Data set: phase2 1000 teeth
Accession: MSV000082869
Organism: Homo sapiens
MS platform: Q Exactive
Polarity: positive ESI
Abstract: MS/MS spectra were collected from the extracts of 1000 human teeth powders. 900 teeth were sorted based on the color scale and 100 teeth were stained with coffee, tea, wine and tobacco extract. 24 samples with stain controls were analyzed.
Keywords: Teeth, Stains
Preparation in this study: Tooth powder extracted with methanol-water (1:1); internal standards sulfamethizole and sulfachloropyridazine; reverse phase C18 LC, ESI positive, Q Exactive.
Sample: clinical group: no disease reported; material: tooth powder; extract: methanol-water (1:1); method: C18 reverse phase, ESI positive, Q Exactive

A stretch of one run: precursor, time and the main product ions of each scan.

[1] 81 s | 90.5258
79.0181:100
88.0232:42

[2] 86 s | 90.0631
79.0180:100
87.0044:15
88.0232:31
90.0629:17

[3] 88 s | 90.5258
79.0180:100
88.0232:41

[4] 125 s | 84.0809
82.0654:1
84.0809:100

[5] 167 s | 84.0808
84.0445:100
84.0809:72

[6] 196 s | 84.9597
84.9598:100
85.0397:39
85.0761:53
85.0843:8

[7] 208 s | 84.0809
84.0445:100
84.0809:48

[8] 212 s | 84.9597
84.9598:90
85.0286:10
85.0397:63
85.0478:13
85.0761:100

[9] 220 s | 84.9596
84.9598:63
85.0397:69
85.0473:17
85.0761:100

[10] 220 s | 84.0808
84.0445:100
84.0808:34

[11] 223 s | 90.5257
79.0180:100
88.0232:55

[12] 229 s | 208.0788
84.9598:40
102.9702:9
120.9808:4
125.9861:7
143.9968:17
162.0071:2
166.0321:3
167.0129:1
192.0477:1
193.0552:2
208.0790:100

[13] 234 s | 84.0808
84.0445:100
84.0555:13
84.0809:33

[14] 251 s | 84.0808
84.0445:100
84.0809:30

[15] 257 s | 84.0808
84.0446:100
84.0556:14
84.0809:30

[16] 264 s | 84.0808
83.9256:1
84.0445:100
84.0809:35

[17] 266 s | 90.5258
79.0180:100
88.0232:43

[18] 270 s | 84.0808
84.0446:100
84.0556:14
84.0809:36

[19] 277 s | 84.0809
84.0445:100
84.0556:14
84.0810:37

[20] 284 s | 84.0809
83.1962:1
84.0446:100
84.0557:18
84.0809:44

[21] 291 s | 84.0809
84.0446:100
84.0556:19
84.0809:51
84.1173:1

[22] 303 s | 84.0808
84.0445:100
84.0557:19
84.0809:63

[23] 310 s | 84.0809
84.0446:100
84.0556:17
84.0810:59

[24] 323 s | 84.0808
79.3916:3
84.0809:100

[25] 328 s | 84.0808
77.6138:2
84.0809:100

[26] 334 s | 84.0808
79.9487:3
84.0810:100

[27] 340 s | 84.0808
84.0446:100
84.0556:24
84.0809:61

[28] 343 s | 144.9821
100.1121:13
103.9556:14
121.9662:100
144.9822:7

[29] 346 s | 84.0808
84.0446:100
84.0557:22
84.0809:70

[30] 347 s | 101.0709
101.0347:26
101.0710:100
101.0791:30
101.1157:10

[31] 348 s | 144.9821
100.1121:12
103.9556:14
121.9662:100
144.9822:7

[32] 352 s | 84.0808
84.0446:100
84.0557:36
84.0810:81

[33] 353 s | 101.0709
84.0444:6
101.0711:100

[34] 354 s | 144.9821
100.1121:11
103.9556:14
121.9662:100
144.9823:7

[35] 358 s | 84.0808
84.0446:100
84.0556:29
84.0639:15
84.0809:74

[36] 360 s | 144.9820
100.1121:10
103.9556:14
121.9662:100
144.9822:7

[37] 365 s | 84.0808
84.0446:100
84.0559:30
84.0810:66

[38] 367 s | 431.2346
263.0467:81
319.1094:74
375.1723:100
431.2339:4

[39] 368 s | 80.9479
79.0544:32
80.9480:100

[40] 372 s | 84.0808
83.0015:3
84.0446:100
84.0555:32
84.0809:80

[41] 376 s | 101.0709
84.0583:5
101.0711:100

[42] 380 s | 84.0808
84.0446:100
84.0558:50
84.0638:15
84.0809:95

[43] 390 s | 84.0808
84.0445:86
84.0556:41
84.0639:20
84.0809:100

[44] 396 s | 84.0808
84.0445:93
84.0558:57
84.0638:23
84.0809:100

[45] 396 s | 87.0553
77.0411:2
87.0553:100

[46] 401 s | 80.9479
75.8803:1
79.0546:12
80.9480:100

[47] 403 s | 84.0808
84.0445:78
84.0556:46
84.0638:18
84.0809:100

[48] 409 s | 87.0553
82.9353:2
87.0554:100

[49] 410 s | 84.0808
84.0445:64
84.0557:46
84.0637:22
84.0809:100

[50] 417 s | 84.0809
82.0651:2
84.0809:100

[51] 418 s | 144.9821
100.1121:10
103.9555:15
121.9661:100
144.9821:8

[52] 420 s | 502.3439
289.0988:6
345.1615:22
401.2240:100
457.2864:48

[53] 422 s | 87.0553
82.3461:1
87.0554:100

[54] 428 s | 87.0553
87.0555:100
87.0634:25
87.0919:30

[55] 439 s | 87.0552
83.0000:3
87.0553:100

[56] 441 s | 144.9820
100.1120:11
103.9555:15
121.9661:100
144.9821:8

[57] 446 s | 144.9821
100.1121:13
103.9555:16
121.9661:100
144.9821:8

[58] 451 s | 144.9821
100.1121:13
103.9556:14
121.9662:100
144.9821:9

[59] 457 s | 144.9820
100.1121:13
103.9556:14
121.9662:100
144.9822:8

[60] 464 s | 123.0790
81.0701:4
82.0527:100
95.0856:3
123.0806:46

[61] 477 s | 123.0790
82.0527:100
123.0804:25

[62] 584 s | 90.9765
84.9458:10
88.0043:100
89.0020:21

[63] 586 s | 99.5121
82.0290:2
82.0652:5
83.0855:2
88.0042:100
97.0095:54

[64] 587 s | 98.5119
77.9990:8
81.0448:10
82.0653:2
87.0041:100
90.9477:24
96.0091:10

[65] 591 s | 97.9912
77.9990:11
86.0064:5
87.0041:100
90.9477:30
96.0093:8

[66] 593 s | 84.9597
84.9598:100
85.0396:15
85.0476:2
85.0761:15

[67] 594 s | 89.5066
77.9989:10
87.0041:100

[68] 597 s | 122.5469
79.0180:100
88.0232:41

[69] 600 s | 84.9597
84.9598:100
85.0283:3
85.0397:13
85.0478:4
85.0760:13
